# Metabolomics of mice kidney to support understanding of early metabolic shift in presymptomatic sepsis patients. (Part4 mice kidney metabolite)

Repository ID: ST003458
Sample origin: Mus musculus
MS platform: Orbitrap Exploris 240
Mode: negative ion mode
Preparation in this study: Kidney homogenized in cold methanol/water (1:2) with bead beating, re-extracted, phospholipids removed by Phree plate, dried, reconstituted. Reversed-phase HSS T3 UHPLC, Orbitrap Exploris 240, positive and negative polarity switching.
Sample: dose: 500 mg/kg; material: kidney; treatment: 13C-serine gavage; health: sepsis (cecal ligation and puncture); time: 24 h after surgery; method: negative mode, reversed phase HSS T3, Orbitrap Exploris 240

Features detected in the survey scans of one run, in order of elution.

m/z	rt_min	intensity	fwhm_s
334.003	4.67	1.2e5	3
345.039	4.67	1.2e5	3
249.055	4.67	1.2e5	2
372.086	4.67	1.0e5	3
257.089	4.67	9.9e4	3
386.241	4.67	9.0e4	3
293.066	4.67	9.0e4	3
622.380	4.68	4.2e5	3
403.068	4.68	2.0e5	3
192.034	4.68	1.5e5	3
307.024	4.68	1.5e5	3
393.040	4.68	1.4e5	3
383.011	4.68	1.1e5	3
358.071	4.68	1.1e5	2
159.030	4.69	1.4e5	5
292.104	4.69	1.1e5	3
180.973	4.69	9.9e4	18
231.099	4.70	2.0e5	3
187.073	4.70	1.4e5	3
332.147	4.70	1.3e5	3
136.910	4.70	1.2e5	6
336.859	4.70	1.1e5	9
126.881	4.70	1.1e5	7
180.900	4.70	1.0e5	7
170.871	4.70	9.8e4	7
285.910	4.73	7.2e5	5
243.968	4.73	6.8e5	4
251.931	4.73	6.7e5	5
258.182	4.73	5.1e5	3
287.907	4.73	4.6e5	5
793.433	4.73	2.6e5	3
316.115	4.73	2.2e5	4
247.938	4.73	1.2e5	5
376.010	4.74	6.2e5	3
330.088	4.74	4.9e5	3
377.017	4.74	3.6e5	3
260.971	4.74	2.8e5	3
134.865	4.74	2.6e5	16
194.049	4.74	2.4e5	3
201.088	4.74	2.2e5	4
187.042	4.74	1.5e5	5
345.080	4.74	1.5e5	3
118.993	4.74	1.5e5	39
323.098	4.74	1.4e5	3
323.884	4.74	1.2e5	3
418.901	4.74	1.2e5	4
321.887	4.74	1.1e5	3
143.952	4.74	1.0e5	6
189.037	4.74	9.8e4	3
275.038	4.75	4.2e5	3
250.942	4.75	3.5e5	4
132.868	4.75	3.3e5	16
255.968	4.75	2.5e5	3
382.173	4.75	2.0e5	3
155.874	4.75	1.3e5	16
418.230	4.75	1.1e5	3
136.863	4.75	1.1e5	16
252.939	4.75	9.9e4	4
258.944	4.75	9.5e4	3
292.167	4.76	6.3e5	3
187.109	4.76	5.7e5	3
446.099	4.76	3.7e5	3
401.174	4.76	2.5e5	2
249.091	4.76	2.1e5	3
482.076	4.76	1.3e5	3
172.061	4.76	1.2e5	4
372.225	4.76	1.1e5	3
356.000	4.77	4.7e5	3
259.962	4.77	4.5e5	5
357.997	4.77	2.7e5	3
316.151	4.77	2.1e5	4
373.173	4.77	1.8e5	3
269.125	4.77	1.2e5	3
366.029	4.77	1.2e5	3
376.057	4.77	1.2e5	3
238.021	4.78	1.7e5	3
192.034	4.79	1.9e5	3
298.070	4.79	1.3e5	3
302.135	4.79	1.2e5	3
673.317	4.81	4.4e5	3
301.131	4.81	3.5e5	3
461.909	4.81	1.5e5	3
320.065	4.81	1.4e5	3
231.099	4.81	1.4e5	3
530.294	4.81	1.1e5	3
436.969	4.81	9.7e4	3
174.077	4.82	5.4e5	3
396.189	4.82	3.5e5	3
162.839	4.82	3.2e5	17
176.084	4.82	2.6e5	3
274.141	4.82	2.5e5	3
262.965	4.82	1.7e5	3
346.162	4.82	1.4e5	3
338.184	4.82	1.2e5	3
402.236	4.84	4.3e5	3
125.873	4.84	3.9e5	3
127.870	4.84	2.7e5	12
286.188	4.84	1.9e5	3
207.837	4.84	1.4e5	12
205.840	4.84	1.4e5	12
886.465	4.84	9.9e4	3
197.808	4.84	9.2e4	14
178.978	4.85	5.2e5	24
250.039	4.85	3.2e5	3
160.842	4.85	3.1e5	17
382.173	4.85	1.5e5	3
136.910	4.85	1.3e5	16
274.130	4.85	1.2e5	3
443.263	4.85	1.1e5	3
170.871	4.85	1.0e5	16
309.109	4.86	6.3e5	3
415.231	4.86	3.2e5	3
238.021	4.86	1.2e5	3
384.098	4.86	1.1e5	2
357.251	4.88	2.0e5	3
277.086	4.88	1.5e5	4
385.075	4.88	9.7e4	3
174.077	4.89	4.5e5	3
888.443	4.89	2.0e5	3
176.084	4.89	1.9e5	3
258.146	4.89	1.8e5	3
343.198	4.89	1.2e5	3
272.994	4.89	1.2e5	3
116.035	4.89	1.1e5	3
429.016	4.89	1.1e5	3
205.072	4.90	5.2e5	3
315.167	4.90	1.6e5	3
293.960	4.90	1.6e5	3
376.066	4.90	1.2e5	3
145.051	4.90	9.8e4	3
302.172	4.91	1.4e5	3
180.900	4.91	1.3e5	16
126.881	4.91	1.2e5	18
252.055	4.91	9.7e4	2
180.973	4.91	9.2e4	24
433.188	4.92	4.4e5	3
357.225	4.92	2.0e5	3
374.157	4.92	1.5e5	3
162.042	4.92	1.4e5	3
178.037	4.92	1.3e5	3
164.836	4.92	1.0e5	16
263.044	4.93	5.1e5	3
227.067	4.93	4.9e5	3
333.963	4.93	2.9e5	3
351.932	4.93	2.7e5	3
99.045	4.93	2.3e5	3
323.934	4.93	2.3e5	3
273.073	4.93	2.1e5	2
265.041	4.93	1.6e5	3
238.076	4.93	1.4e5	3
313.905	4.93	1.3e5	3
143.035	4.93	1.1e5	3
363.958	4.93	1.0e5	3
305.968	4.93	9.7e4	3
371.990	4.94	3.8e5	3
361.961	4.94	3.4e5	3
353.929	4.94	1.7e5	3
251.104	4.96	5.2e5	3
518.248	4.96	3.3e5	3
402.200	4.96	1.8e5	3
396.189	4.96	1.5e5	2
375.969	4.96	1.2e5	3
396.026	4.96	1.2e5	2
385.997	4.96	1.0e5	2
302.136	4.96	1.0e5	4
215.868	4.97	4.8e5	11
125.873	4.97	3.9e5	8
100.934	4.97	3.5e5	5
217.866	4.97	2.9e5	12
129.936	4.97	2.2e5	14
219.845	4.97	1.3e5	13
101.941	4.97	1.1e5	17
469.206	4.97	1.0e5	3
379.199	4.97	9.8e4	2
219.077	4.97	9.5e4	3
173.926	4.97	9.0e4	12
206.973	4.98	5.3e5	24
766.385	4.98	5.0e5	3
207.931	4.98	3.5e5	16
221.947	4.98	2.4e5	15
197.902	4.98	1.6e5	12
229.874	4.98	1.4e5	15
177.957	4.98	1.2e5	14
239.903	4.98	1.2e5	15
211.918	4.98	1.1e5	6
476.093	4.99	3.1e5	3
336.859	4.99	1.4e5	16
144.067	4.99	1.2e5	3
391.183	5.00	5.7e5	3
383.114	5.00	1.6e5	3
382.011	5.00	1.4e5	3
325.989	5.01	5.9e5	3
327.986	5.01	3.7e5	3
492.146	5.01	3.6e5	3
338.015	5.01	2.7e5	3
300.041	5.01	2.0e5	3
290.013	5.01	1.2e5	3
301.050	5.01	1.1e5	3
291.021	5.01	1.0e5	3
326.997	5.01	9.0e4	3
